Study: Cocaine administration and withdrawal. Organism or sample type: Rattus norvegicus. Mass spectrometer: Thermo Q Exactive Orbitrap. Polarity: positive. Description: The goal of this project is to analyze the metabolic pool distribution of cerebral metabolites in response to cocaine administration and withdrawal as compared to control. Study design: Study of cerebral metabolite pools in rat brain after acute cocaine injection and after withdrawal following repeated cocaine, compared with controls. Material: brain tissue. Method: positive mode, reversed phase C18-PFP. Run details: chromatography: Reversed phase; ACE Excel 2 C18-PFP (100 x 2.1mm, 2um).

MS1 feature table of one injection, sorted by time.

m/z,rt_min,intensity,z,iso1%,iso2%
333.2,1.85,8.9e4,-,-,-
227.0,1.85,7.2e4,-,-,-
243.3,1.85,6.8e4,-,-,-
279.0,1.85,6.2e4,-,-,-
264.1,1.85,4.9e4,-,-,-
335.9,1.85,3.8e4,-,-,-
713.8,1.85,3.6e4,-,-,-
300.0,1.85,3.5e4,-,-,-
297.0,1.85,3.2e4,-,-,-
415.7,1.86,8.8e4,-,-,-
226.0,1.86,8.3e4,-,-,-
333.9,1.86,7.1e4,1,19,-
83.0,1.86,3.9e4,-,-,-
363.9,1.87,3.6e4,-,-,-
257.8,1.87,3.3e4,-,-,-
264.9,1.87,3.1e4,-,-,-
411.9,1.87,2.6e4,1,40,-
277.1,1.87,7.6e4,1,22,-
362.1,1.87,4.6e4,-,-,-
251.2,1.87,3.4e4,-,-,-
221.1,1.88,5.5e4,-,-,-
203.1,1.88,4.9e4,-,-,-
110.2,1.89,3.6e4,-,-,-
216.2,1.89,3.6e4,-,-,-
404.1,1.90,6.1e4,1,39,-
553.0,1.90,3.3e4,-,-,-
436.1,1.90,3.5e4,1,44,-
653.6,1.90,3.4e4,1,53,-
160.2,1.90,3.3e4,-,-,-
607.0,1.90,3.3e4,-,-,-
418.1,1.91,7.7e4,1,28,-
490.1,1.91,6.7e4,1,28,-
478.7,1.91,6.6e4,1,17,13
364.6,1.91,4.1e4,-,-,-
398.1,1.91,3.5e4,1,41,-
204.2,1.91,3.1e4,-,-,-
257.1,1.92,1.2e5,-,-,-
428.6,1.92,1.0e5,1,16,-
384.8,1.92,8.6e4,1,20,12
551.0,1.92,1.1e5,1,33,-
